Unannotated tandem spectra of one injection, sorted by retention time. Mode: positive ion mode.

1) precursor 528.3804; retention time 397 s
Peak m/z = 142.0253, 528.3798, 367.3291, 318.3008, 149.1305, 95.0812, 196.0991, 143.0288, 526.2598, 368.3443
I(rel) = 100, 11, 11, 10, 5, 5, 5, 4, 3, 3

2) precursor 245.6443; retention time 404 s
Peak m/z = 234.1346, 225.1302, 172.0363, 184.0866, 109.1012, 243.1399, 217.0701, 99.8822, 107.0835, 124.0840
I(rel) = 100, 27, 25, 24, 22, 20, 19, 19, 19, 19

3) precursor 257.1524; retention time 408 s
Peak m/z = 234.1344, 246.1451, 225.1300, 233.1267, 237.1400, 216.1228, 109.1006, 255.1508, 224.1203, 184.0894
I(rel) = 100, 68, 64, 23, 22, 19, 16, 15, 15, 12

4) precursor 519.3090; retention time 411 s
Peak m/z = 264.2688, 501.2988, 252.2709, 517.3447, 471.2886, 502.3067, 202.0142, 184.0693, 253.2665, 503.2996
I(rel) = 100, 96, 35, 35, 31, 28, 25, 22, 20, 18

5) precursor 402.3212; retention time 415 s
Peak m/z = 402.3188, 300.2892, 146.0771, 366.2960, 271.1481, 337.2556, 383.2917, 135.1140, 133.0595, 252.2717
I(rel) = 100, 24, 10, 8, 8, 7, 7, 6, 6, 6

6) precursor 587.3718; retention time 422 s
Peak m/z = 587.3691, 585.2718, 311.1544, 149.0636, 584.3713, 192.9559, 386.0747, 297.0620, 365.2737, 443.1348
I(rel) = 100, 24, 20, 19, 18, 16, 16, 15, 15, 15

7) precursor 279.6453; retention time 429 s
Peak m/z = 240.0992, 184.0733, 136.9306, 256.1503, 270.1413, 262.1928, 104.1027, 97.1038, 253.8825, 256.8854
I(rel) = 100, 66, 54, 37, 33, 24, 22, 20, 20, 20

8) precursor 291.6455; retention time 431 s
Peak m/z = 240.0985, 184.0686, 86.0972, 229.0709, 118.9189, 172.9527, 262.1172, 111.0040, 154.9374, 241.1007
I(rel) = 100, 55, 49, 22, 20, 17, 16, 16, 15, 15

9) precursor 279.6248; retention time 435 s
Peak m/z = 184.0709, 136.9278, 154.9379, 104.1075, 180.9545, 112.9895, 167.0462, 210.9633, 254.9992, 269.9844
I(rel) = 100, 60, 52, 44, 37, 34, 34, 29, 28, 26

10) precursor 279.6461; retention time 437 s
Peak m/z = 104.1019, 136.9289, 184.0724, 86.0965, 208.0055, 118.9197, 257.1858, 122.0922, 159.0472, 112.9895
I(rel) = 100, 98, 96, 78, 57, 56, 56, 54, 50, 46

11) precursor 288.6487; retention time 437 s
Peak m/z = 240.0974, 104.1053, 184.0748, 210.9666, 245.1408, 258.0182, 228.9767, 154.9397, 174.0382, 200.9149
I(rel) = 100, 68, 60, 40, 40, 40, 39, 37, 36, 36

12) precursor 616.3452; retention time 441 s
Peak m/z = 616.3502, 286.0657, 243.0249, 207.0029, 598.3385, 313.2712, 142.0214, 268.0519, 225.0157, 355.1985
I(rel) = 100, 74, 12, 9, 8, 6, 6, 5, 3, 3

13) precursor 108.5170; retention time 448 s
Peak m/z = 98.5112, 96.0083, 108.5164, 87.0028, 97.5149, 86.0072, 98.5980, 98.6841
I(rel) = 100, 30, 20, 18, 16, 7, 7, 4

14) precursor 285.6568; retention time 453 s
Peak m/z = 184.0736, 277.1510, 210.9678, 112.9918, 154.9414, 162.9445, 167.0444, 276.8672, 131.0033, 240.0995
I(rel) = 100, 74, 51, 46, 45, 44, 43, 38, 37, 31

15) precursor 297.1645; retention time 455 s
Peak m/z = 255.9981, 277.1504, 240.1002, 293.1432, 252.9514, 268.1467, 269.0049, 111.1193, 109.0991, 83.0867
I(rel) = 100, 75, 74, 70, 64, 60, 51, 50, 45, 45

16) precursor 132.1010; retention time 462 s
Peak m/z = 132.0988, 86.0965, 113.9633, 112.0150, 120.0261
I(rel) = 100, 42, 13, 13, 9

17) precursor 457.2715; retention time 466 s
Peak m/z = 417.2365, 457.2752, 451.2118, 176.9890, 154.9400, 433.2031, 228.9779, 418.2399, 399.2278, 136.9295
I(rel) = 100, 43, 39, 25, 22, 21, 17, 16, 15, 15

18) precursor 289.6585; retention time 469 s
Peak m/z = 240.0957, 184.0694, 158.0224, 196.9292, 254.9551, 214.9382, 121.0984, 86.0959, 186.9218, 257.0078
I(rel) = 100, 57, 22, 21, 21, 20, 20, 19, 19, 19

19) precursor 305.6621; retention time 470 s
Peak m/z = 240.0981, 269.0084, 278.1503, 301.0861, 144.0418, 180.9652, 163.1095, 285.9063, 203.1042, 86.0961
I(rel) = 100, 34, 32, 31, 29, 29, 27, 27, 26, 25

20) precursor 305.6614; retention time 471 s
Peak m/z = 240.0954, 136.9312, 284.1682, 83.0856, 292.1509, 197.0946, 295.1447, 286.1219, 251.1701, 94.0744
I(rel) = 100, 82, 82, 79, 74, 67, 61, 60, 58, 51

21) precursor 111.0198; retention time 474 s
Peak m/z = 97.0089, 99.0110, 87.0050, 88.0045, 106.0165, 109.0181, 100.0116, 78.9993, 79.9963, 91.0028
I(rel) = 100, 71, 52, 45, 44, 26, 23, 18, 16, 15

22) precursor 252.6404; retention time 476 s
Peak m/z = 136.9304, 154.9386, 172.9532, 118.9186, 190.9617, 207.0396, 215.9881, 104.1082, 179.1096, 118.9766
I(rel) = 100, 94, 84, 49, 34, 30, 29, 22, 22, 21

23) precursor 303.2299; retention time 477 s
Peak m/z = 303.2312, 119.0813, 129.0705, 149.0938, 210.9637, 184.0697, 135.0742, 188.1164, 284.2973, 120.0878
I(rel) = 100, 29, 26, 17, 17, 15, 15, 14, 14, 14

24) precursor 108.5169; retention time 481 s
Peak m/z = 98.5112, 87.0047, 96.0100, 106.0136, 106.5192, 97.5142, 106.5414, 94.5180, 88.3856
I(rel) = 100, 52, 30, 13, 13, 11, 11, 10, 5

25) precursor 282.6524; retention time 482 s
Peak m/z = 184.0721, 271.1233, 262.1181, 259.8955, 86.0978, 252.9557, 187.0242, 261.1306, 192.9512, 146.9695
I(rel) = 100, 46, 40, 37, 33, 28, 26, 26, 25, 24

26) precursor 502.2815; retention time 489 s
Peak m/z = 451.2701, 479.2641, 433.2610, 415.2569, 499.3458, 434.2679, 452.2728, 500.3390, 480.2672, 397.2362
I(rel) = 100, 99, 99, 56, 46, 26, 23, 22, 22, 19

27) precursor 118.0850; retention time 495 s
Peak m/z = 118.0829, 85.9447, 102.0929
I(rel) = 100, 9, 7

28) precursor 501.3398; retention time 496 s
Peak m/z = 499.3286, 339.2832, 499.2928, 265.2528, 109.1012, 498.2921, 85.0271, 126.0199, 164.0058, 423.3214
I(rel) = 100, 79, 79, 74, 65, 63, 61, 49, 47, 47

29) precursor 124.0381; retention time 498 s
Peak m/z = 124.0386, 115.9623
I(rel) = 100, 6

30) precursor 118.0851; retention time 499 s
Peak m/z = 118.0844, 74.9373
I(rel) = 100, 8

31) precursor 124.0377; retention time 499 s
Peak m/z = 124.0366, 113.9636, 115.9641, 103.9568, 121.0162, 115.0276, 100.0248
I(rel) = 100, 15, 14, 10, 9, 7, 6

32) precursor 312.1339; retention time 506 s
Peak m/z = 109.1010, 256.0212, 214.9435, 184.0700, 267.2662, 252.9491, 283.9547, 282.9651, 308.1574, 285.9545
I(rel) = 100, 94, 79, 71, 66, 59, 56, 55, 55, 52

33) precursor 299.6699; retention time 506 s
Peak m/z = 299.6728, 291.1690, 184.0700, 88.0363, 118.9190, 136.9308, 279.1526, 274.0412, 97.0973, 154.9388
I(rel) = 100, 62, 43, 40, 39, 34, 33, 30, 27, 27

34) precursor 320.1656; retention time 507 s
Peak m/z = 291.1696, 300.1743, 240.0981, 258.0052, 153.9710, 290.2837, 317.0220, 85.0971, 172.9521, 295.8082
I(rel) = 100, 64, 58, 46, 37, 35, 35, 31, 30, 30

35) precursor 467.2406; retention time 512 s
Peak m/z = 467.2393, 294.3151, 155.0081, 89.0592, 465.3077, 295.3222, 464.3039, 451.3543, 149.0932, 133.0828
I(rel) = 100, 19, 9, 9, 7, 6, 6, 5, 5, 5

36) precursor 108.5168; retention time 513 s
Peak m/z = 98.5117, 97.5140, 77.9975, 105.5299, 87.0028, 99.5120, 94.5290, 96.0069
I(rel) = 100, 25, 15, 8, 8, 7, 7, 5

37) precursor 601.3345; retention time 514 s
Peak m/z = 341.3051, 184.0719, 342.3039, 583.3167, 155.0090, 98.9837, 599.4001, 565.3058, 445.7985, 342.1419
I(rel) = 100, 52, 23, 22, 10, 8, 7, 5, 5, 4

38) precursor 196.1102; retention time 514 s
Peak m/z = 196.1104, 149.0109, 167.0208, 131.0011, 79.0527, 95.0846, 121.0962, 109.0984, 132.0036, 161.1299
I(rel) = 100, 44, 25, 24, 10, 6, 6, 6, 5, 5

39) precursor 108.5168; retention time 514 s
Peak m/z = 87.0032, 77.9987, 96.0110, 94.0213, 99.0113, 98.0152, 103.9571
I(rel) = 100, 53, 43, 40, 38, 29, 23

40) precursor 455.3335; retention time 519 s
Peak m/z = 455.3333, 115.0357, 453.7989, 371.1816, 452.3511, 453.2077, 452.7289, 153.0497, 383.3054, 201.0005
I(rel) = 100, 13, 5, 5, 4, 4, 3, 3, 3, 3

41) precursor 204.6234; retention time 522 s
Peak m/z = 193.1165, 149.0096, 202.1198, 130.9987, 167.0218, 184.1079, 95.0851, 149.1271, 83.0870, 137.1345
I(rel) = 100, 70, 44, 41, 35, 24, 21, 20, 19, 17

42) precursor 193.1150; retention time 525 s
Peak m/z = 135.0428, 170.9889, 177.9807, 130.9993, 172.9699, 170.9470, 158.0061, 135.0152, 151.9387, 136.0448
I(rel) = 100, 42, 38, 28, 26, 24, 23, 22, 22, 21

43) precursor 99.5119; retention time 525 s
Peak m/z = 97.0079, 87.0024, 88.0010, 97.0274
I(rel) = 100, 58, 25, 24

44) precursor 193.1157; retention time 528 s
Peak m/z = 193.1162, 149.0052, 117.0700, 141.1311, 131.0102, 97.1003, 166.9842, 175.1135, 120.0826, 81.0666
I(rel) = 100, 55, 40, 40, 36, 29, 29, 29, 27, 25

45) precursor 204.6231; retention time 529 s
Peak m/z = 193.1151, 149.0108, 131.0014, 167.0195, 121.0991, 194.1144, 202.1207, 135.1151, 193.0534, 112.9929
I(rel) = 100, 42, 27, 24, 11, 8, 8, 5, 5, 5

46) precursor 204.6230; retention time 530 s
Peak m/z = 193.1167, 131.0014, 149.0110, 202.1201, 184.1120, 167.0168, 121.1008, 194.1162, 165.1032, 112.9903
I(rel) = 100, 32, 31, 21, 16, 14, 6, 5, 4, 4

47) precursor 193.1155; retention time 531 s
Peak m/z = 135.0444, 135.1154, 130.9982, 83.0854, 184.1136, 184.7748, 167.0197, 109.0950, 112.9894, 152.0825
I(rel) = 100, 84, 71, 63, 48, 45, 42, 41, 36, 36

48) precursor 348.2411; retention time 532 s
Peak m/z = 348.2437, 83.0862, 149.1311, 121.1028, 311.1873, 173.0934, 310.1902, 190.9828, 325.1812, 123.1116
I(rel) = 100, 76, 63, 54, 48, 44, 41, 39, 38, 37

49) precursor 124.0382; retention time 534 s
Peak m/z = 124.0372, 115.9625
I(rel) = 100, 5

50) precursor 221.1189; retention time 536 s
Peak m/z = 221.1190, 184.1004, 167.0206, 117.0707, 149.0125, 161.1260, 180.0781, 155.9396, 176.0652, 93.0694
I(rel) = 100, 32, 25, 23, 23, 18, 17, 17, 17, 16

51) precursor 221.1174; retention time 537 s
Peak m/z = 221.1166, 149.0131, 130.9990, 193.1107, 79.0532, 186.1008, 205.1908, 146.9839, 169.9441, 112.9906
I(rel) = 100, 31, 26, 12, 11, 11, 10, 10, 9, 9

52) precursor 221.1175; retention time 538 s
Peak m/z = 221.1171, 131.0006, 149.0117, 178.1233, 156.0749, 115.9561, 143.0522, 177.0237, 166.0782, 207.1122
I(rel) = 100, 35, 33, 26, 19, 18, 18, 14, 13, 13

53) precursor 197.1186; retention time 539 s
Peak m/z = 131.0002, 167.0211, 149.0090, 100.9902, 81.0687, 197.1162, 95.0883, 98.9769, 93.0726, 133.0990
I(rel) = 100, 51, 45, 42, 22, 21, 19, 13, 13, 13

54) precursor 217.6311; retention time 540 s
Peak m/z = 197.1190, 206.1227, 131.0007, 149.0113, 167.0195, 95.0869, 93.0692, 81.0679, 105.0700, 109.1051
I(rel) = 100, 100, 90, 60, 34, 17, 13, 12, 10, 10

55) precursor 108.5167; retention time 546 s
Peak m/z = 87.0045, 98.0132, 97.0104, 96.0066, 78.0024
I(rel) = 100, 33, 32, 31, 28

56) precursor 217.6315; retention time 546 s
Peak m/z = 197.1169, 206.1240, 130.9997, 164.9835, 149.0105, 183.1143, 213.0286, 100.9956, 121.0991, 176.9529
I(rel) = 100, 86, 75, 32, 29, 25, 15, 15, 15, 14

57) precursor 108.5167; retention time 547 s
Peak m/z = 95.0361, 87.0023, 94.0173
I(rel) = 100, 97, 94

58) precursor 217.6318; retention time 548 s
Peak m/z = 197.1189, 206.1228, 149.0099, 131.0004, 81.0692, 95.0851, 167.0200, 109.0967, 100.9913, 123.1151
I(rel) = 100, 60, 40, 31, 11, 7, 6, 5, 4, 4

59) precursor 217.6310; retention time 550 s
Peak m/z = 197.1171, 206.1234, 131.0007, 149.0103, 167.0183, 95.0882, 109.1008, 112.9917, 121.0987, 199.1155
I(rel) = 100, 76, 52, 23, 15, 9, 9, 7, 7, 7

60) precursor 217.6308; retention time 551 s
Peak m/z = 197.1186, 206.1238, 131.0006, 149.0111, 167.0197, 198.1225, 81.0687, 95.0848, 207.1183, 83.0831
I(rel) = 100, 72, 53, 41, 25, 14, 14, 9, 6, 6

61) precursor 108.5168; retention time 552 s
Peak m/z = 98.5107, 87.0018, 95.0241, 86.4941, 100.5137, 97.5175, 108.5172, 88.5055, 95.5095
I(rel) = 100, 10, 10, 9, 9, 8, 7, 7, 6

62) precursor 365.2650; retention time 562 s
Peak m/z = 365.2649, 363.2625, 131.0305, 287.0277, 345.0999, 340.2278, 268.0422, 289.0777, 115.0704, 342.2494
I(rel) = 100, 21, 13, 13, 12, 10, 10, 10, 9, 9

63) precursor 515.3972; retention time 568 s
Peak m/z = 350.2574, 350.7580, 231.1413, 112.0279, 515.3916, 142.0252, 223.0484, 351.2595, 331.2126, 513.3552
I(rel) = 100, 39, 28, 16, 12, 9, 9, 8, 7, 6

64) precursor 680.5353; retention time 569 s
Peak m/z = 353.2646, 354.2680, 350.2562, 515.3965, 350.7599, 515.8966, 231.1406, 516.3996, 351.2569, 112.0278
I(rel) = 100, 16, 12, 11, 5, 5, 4, 3, 2, 2

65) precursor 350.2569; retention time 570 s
Peak m/z = 350.2579, 329.1648, 223.0429, 311.1461, 331.2124, 130.9994, 185.0068, 185.0472, 348.2653, 112.0257
I(rel) = 100, 23, 21, 20, 19, 19, 18, 18, 16, 16

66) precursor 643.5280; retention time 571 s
Peak m/z = 643.5269, 641.4288, 339.2886, 640.5326, 562.3684, 641.5215, 176.9814, 331.2129, 309.1407, 308.1344
I(rel) = 100, 13, 7, 7, 4, 3, 3, 3, 3, 3

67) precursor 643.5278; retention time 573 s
Peak m/z = 643.5255, 641.4230, 308.1442, 640.5227, 641.2675, 407.2415, 178.1077, 326.1451, 86.0994, 91.9874
I(rel) = 100, 8, 8, 8, 5, 4, 4, 4, 3, 3

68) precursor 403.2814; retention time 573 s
Peak m/z = 403.2823, 310.3387, 311.1791, 184.0715, 401.3368, 109.1032, 265.2108, 401.2926, 343.1724, 145.0645
I(rel) = 100, 13, 12, 11, 9, 9, 8, 8, 7, 7

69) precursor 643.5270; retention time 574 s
Peak m/z = 643.5248, 641.4274, 640.5314, 641.5413, 140.0672, 339.2922, 514.8325, 145.0981, 624.3810, 432.8066
I(rel) = 100, 10, 7, 7, 4, 4, 4, 3, 3, 3

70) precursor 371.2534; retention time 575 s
Peak m/z = 371.2528, 350.2563, 350.7593, 351.2605, 223.0504, 359.2646, 331.2180, 149.0142, 350.1727, 352.7603
I(rel) = 100, 89, 35, 17, 14, 10, 10, 9, 7, 6

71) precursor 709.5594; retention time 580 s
Peak m/z = 353.2640, 379.2803, 354.2682, 380.2823, 377.2667, 376.2749, 381.2843, 541.4114, 363.2693, 231.1385
I(rel) = 100, 85, 22, 17, 5, 4, 3, 3, 2, 2

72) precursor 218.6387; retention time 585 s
Peak m/z = 207.1305, 149.0125, 167.0200, 130.9984, 217.1025, 198.1288, 95.0849, 107.0844, 137.1277, 119.0034
I(rel) = 100, 81, 58, 52, 33, 27, 26, 25, 16, 14

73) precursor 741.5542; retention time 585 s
Peak m/z = 385.2587, 385.7602, 386.2578, 380.2831, 381.2861, 379.2802, 413.2186, 386.7593, 384.2583, 265.2498
I(rel) = 100, 52, 47, 44, 32, 27, 20, 18, 16, 15

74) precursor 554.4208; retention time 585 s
Peak m/z = 376.2726, 376.7735, 244.1490, 554.4190, 339.2171, 377.2785, 112.0278, 223.0517, 376.7345, 321.2090
I(rel) = 100, 33, 23, 14, 9, 9, 8, 6, 6, 6

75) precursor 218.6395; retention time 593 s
Peak m/z = 207.1309, 149.0096, 131.0002, 198.1251, 121.0984, 167.0188, 95.0830, 216.1373, 217.0976, 149.1294
I(rel) = 100, 28, 24, 18, 12, 10, 8, 7, 6, 5

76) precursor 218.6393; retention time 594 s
Peak m/z = 207.1316, 149.0109, 131.0020, 217.1059, 216.1382, 198.1229, 167.0195, 83.0869, 95.0849, 209.1307
I(rel) = 100, 62, 49, 29, 25, 23, 17, 11, 10, 9

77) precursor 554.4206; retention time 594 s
Peak m/z = 376.2729, 376.7747, 554.4191, 339.2198, 244.1480, 377.2763, 321.2082, 357.2312, 395.2437, 340.2212
I(rel) = 100, 40, 21, 15, 13, 10, 7, 6, 4, 3

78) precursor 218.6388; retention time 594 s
Peak m/z = 207.1308, 131.0000, 217.1024, 167.0194, 149.0084, 198.1248, 216.1343, 81.0702, 93.0680, 149.0288
I(rel) = 100, 29, 17, 11, 11, 9, 8, 7, 6, 4

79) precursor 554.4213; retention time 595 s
Peak m/z = 376.2718, 376.7781, 554.4194, 339.2166, 244.1500, 321.2123, 207.1329, 125.0598, 376.2272, 377.2828
I(rel) = 100, 91, 35, 33, 28, 24, 19, 16, 15, 13

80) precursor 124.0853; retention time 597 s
Peak m/z = 124.0854, 124.0383, 123.0923, 123.0395, 123.0535, 123.9170
I(rel) = 100, 65, 10, 9, 6, 4

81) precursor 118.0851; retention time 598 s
Peak m/z = 118.0858, 100.0733
I(rel) = 100, 5

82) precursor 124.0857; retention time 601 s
Peak m/z = 124.0850, 124.0373, 123.0865, 123.9640, 123.0567
I(rel) = 100, 62, 14, 5, 4

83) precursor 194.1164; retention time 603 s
Peak m/z = 135.0426, 164.9827, 178.9839, 97.0220
I(rel) = 100, 24, 20, 17

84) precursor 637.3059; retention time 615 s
Peak m/z = 637.3059, 581.2422, 337.0231, 525.1796, 582.2490, 393.0860, 239.0450, 147.1148, 526.1829, 394.0894
I(rel) = 100, 37, 14, 11, 9, 8, 3, 3, 3, 2

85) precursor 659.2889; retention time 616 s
Peak m/z = 659.2886, 657.4779, 639.3122, 656.4933, 657.4462, 655.4599, 399.7769, 301.2153, 391.1634, 478.3401
I(rel) = 100, 6, 5, 4, 4, 4, 4, 3, 3, 3

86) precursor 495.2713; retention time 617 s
Peak m/z = 495.2700, 429.3330, 493.3401, 493.2663, 493.3925, 478.3948, 492.3811, 184.0703, 453.2039, 475.3754
I(rel) = 100, 10, 7, 7, 5, 5, 5, 4, 4, 4

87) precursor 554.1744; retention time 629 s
Peak m/z = 371.0981, 223.0631, 355.0666, 299.0591, 225.0419, 285.0049, 300.0597, 373.0882, 224.0631, 372.0987
I(rel) = 100, 72, 46, 34, 30, 27, 24, 24, 23, 22

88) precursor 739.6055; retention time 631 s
Peak m/z = 381.2956, 184.0718, 382.2992, 379.2829, 185.0721, 736.5770, 383.3099, 186.0756, 166.0622, 737.5789
I(rel) = 100, 49, 26, 20, 11, 10, 5, 4, 3, 3

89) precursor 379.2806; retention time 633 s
Peak m/z = 379.2793, 357.1941, 377.2658, 339.1788, 189.0051, 185.0075, 341.1743, 199.0244, 203.0188, 143.0002
I(rel) = 100, 36, 25, 11, 8, 7, 6, 5, 5, 5

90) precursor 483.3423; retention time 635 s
Peak m/z = 483.3412, 481.3661, 225.0434, 341.3009, 480.2837, 144.0692, 213.9362, 342.2998, 335.9874, 251.1771
I(rel) = 100, 8, 6, 6, 6, 5, 5, 5, 5, 5

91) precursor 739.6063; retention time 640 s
Peak m/z = 381.2964, 184.0714, 382.3011, 736.5850, 185.0745, 379.2721, 737.5816, 735.5804, 380.2844, 737.4329
I(rel) = 100, 53, 31, 16, 10, 9, 7, 5, 4, 3

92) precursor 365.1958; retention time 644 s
Peak m/z = 365.1987, 174.9867, 185.0123, 363.1880, 199.0176, 203.0171, 247.0927, 169.0189, 189.0019, 142.9982
I(rel) = 100, 24, 20, 19, 11, 11, 10, 10, 10, 9

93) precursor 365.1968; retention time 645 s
Peak m/z = 365.1959, 167.0080, 239.0583, 157.0132, 146.9985, 167.0310, 363.1714, 154.1259, 198.9957, 171.1431
I(rel) = 100, 15, 14, 10, 10, 10, 10, 9, 9, 9

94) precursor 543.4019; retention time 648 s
Peak m/z = 541.3886, 543.4017, 318.2139, 189.1234, 95.0856, 248.1340, 525.4164, 290.1819, 131.0830, 206.1262
I(rel) = 100, 71, 16, 12, 9, 7, 6, 6, 5, 5

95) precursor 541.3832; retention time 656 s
Peak m/z = 541.3862, 539.3699, 234.0810, 248.1303, 247.1291, 522.3572, 219.1290, 525.3875, 317.2102, 264.2673
I(rel) = 100, 48, 11, 9, 9, 9, 9, 9, 9, 9

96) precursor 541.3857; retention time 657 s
Peak m/z = 541.3839, 539.3713, 525.3926, 189.1230, 95.0881, 123.1211, 218.1560, 290.1807, 539.2928, 247.2036
I(rel) = 100, 22, 12, 11, 9, 8, 7, 6, 6, 5

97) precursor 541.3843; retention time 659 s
Peak m/z = 541.3815, 539.3700, 262.1199, 523.4290, 345.2592, 538.6868, 166.0915, 445.7181, 538.3530, 316.1810
I(rel) = 100, 25, 8, 8, 6, 6, 6, 5, 5, 5

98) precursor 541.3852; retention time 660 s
Peak m/z = 541.3880, 539.3769, 539.3396, 505.4268, 318.2155, 524.3293, 504.3418, 504.4189, 524.3705, 320.2344
I(rel) = 100, 20, 9, 8, 8, 7, 6, 6, 6, 6

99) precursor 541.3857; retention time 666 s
Peak m/z = 541.3819, 539.3827, 539.3743, 237.0792, 521.3907, 93.0740, 373.2737, 522.3982, 326.2487, 386.3247
I(rel) = 100, 9, 8, 5, 4, 4, 4, 4, 4, 4

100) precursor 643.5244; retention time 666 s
Peak m/z = 643.5223, 641.4718, 641.3639, 641.8509, 641.5451, 640.5369, 459.2814, 640.4827, 117.0909, 458.7897
I(rel) = 100, 99, 67, 33, 29, 29, 18, 16, 13, 12

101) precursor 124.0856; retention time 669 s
Peak m/z = 124.0869, 115.9644
I(rel) = 100, 10

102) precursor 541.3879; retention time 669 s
Peak m/z = 541.3856, 539.4146, 539.3398, 262.1551, 538.4057, 286.9837, 539.2718, 259.1392, 265.1843, 350.8739
I(rel) = 100, 13, 12, 11, 8, 8, 7, 7, 6, 6

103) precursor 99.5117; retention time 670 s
Peak m/z = 88.0066, 89.0032, 97.0195
I(rel) = 100, 50, 39

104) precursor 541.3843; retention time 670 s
Peak m/z = 541.3870, 539.3635, 180.0751, 347.2535, 539.3188, 192.1944, 294.2899, 269.1723, 195.1317, 282.2847
I(rel) = 100, 18, 7, 5, 5, 5, 5, 5, 4, 4

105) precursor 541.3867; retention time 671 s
Peak m/z = 541.3846, 539.3712, 129.0690, 503.4154, 413.2805, 191.1089, 258.1714, 290.1910, 121.0947, 253.0737
I(rel) = 100, 17, 7, 7, 6, 6, 6, 6, 5, 5

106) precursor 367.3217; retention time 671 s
Peak m/z = 367.3166, 305.2791, 185.1570, 139.9833, 123.1118, 157.1235, 222.2284, 365.3313, 115.1093, 349.7283
I(rel) = 100, 13, 12, 11, 10, 10, 10, 10, 10, 10

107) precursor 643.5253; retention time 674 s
Peak m/z = 643.5236, 641.4709, 640.5373, 640.4649, 641.5411, 339.2898, 169.0856, 95.0869, 469.3521, 319.2246
I(rel) = 100, 36, 16, 7, 6, 4, 3, 2, 2, 2

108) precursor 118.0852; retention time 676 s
Peak m/z = 118.0849, 94.9392
I(rel) = 100, 8

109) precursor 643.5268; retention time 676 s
Peak m/z = 643.5264, 641.4731, 640.5373, 339.2937, 640.4102, 641.5373, 640.4684, 305.2432, 361.2668, 641.3694
I(rel) = 100, 23, 11, 5, 4, 4, 3, 3, 3, 3

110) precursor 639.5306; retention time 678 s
Peak m/z = 639.5333, 637.5102, 637.4546, 330.2509, 636.4707, 225.1471, 636.3639, 636.5302, 305.2413, 137.1204
I(rel) = 100, 41, 11, 10, 10, 6, 6, 6, 5, 5

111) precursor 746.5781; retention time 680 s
Peak m/z = 184.0707, 605.5471, 606.5480, 185.0745, 744.6121, 124.9986, 743.5474, 607.5668, 195.1481, 606.5038
I(rel) = 100, 70, 30, 13, 10, 7, 7, 6, 5, 5

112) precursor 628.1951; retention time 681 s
Peak m/z = 371.1002, 223.0629, 355.0685, 299.0612, 285.0092, 225.0402, 372.0969, 266.9960, 359.0249, 373.0917
I(rel) = 100, 73, 71, 49, 45, 42, 38, 27, 26, 25

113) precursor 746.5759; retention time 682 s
Peak m/z = 184.0712, 605.5526, 606.5562, 185.0752, 166.1244, 607.5522, 308.2953, 117.0920, 157.1003, 175.1304
I(rel) = 100, 41, 18, 11, 7, 4, 4, 3, 3, 3

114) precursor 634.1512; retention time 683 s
Peak m/z = 634.1511, 631.4550, 373.0960, 358.0677, 223.0624, 374.0984, 632.4012, 225.0579, 372.1071, 632.4431
I(rel) = 100, 18, 16, 16, 10, 10, 8, 8, 8, 8

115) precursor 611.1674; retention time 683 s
Peak m/z = 371.1032, 355.0684, 223.0614, 285.0095, 299.0621, 335.2079, 445.1213, 356.0674, 207.0335, 609.3414
I(rel) = 100, 81, 39, 36, 28, 25, 23, 21, 20, 20

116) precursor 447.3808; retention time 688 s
Peak m/z = 447.3813, 429.3669, 177.0971, 431.3607, 445.3271, 430.3712, 187.0341, 184.0736, 169.0815, 205.1469
I(rel) = 100, 13, 10, 10, 10, 9, 9, 9, 7, 7

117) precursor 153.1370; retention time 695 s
Peak m/z = 153.1346, 135.0732
I(rel) = 100, 8

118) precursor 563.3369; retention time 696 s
Peak m/z = 563.3351, 561.4833, 561.4125, 560.4597, 560.5280, 184.0678, 560.4218, 485.3914, 525.4824, 529.4340
I(rel) = 100, 14, 10, 5, 4, 3, 3, 3, 3, 3

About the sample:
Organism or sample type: Mus musculus
Acquired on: maXis
Preparation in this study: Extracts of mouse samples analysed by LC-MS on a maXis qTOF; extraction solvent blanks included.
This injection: model: MUP-uPA; genotype: wild type
Data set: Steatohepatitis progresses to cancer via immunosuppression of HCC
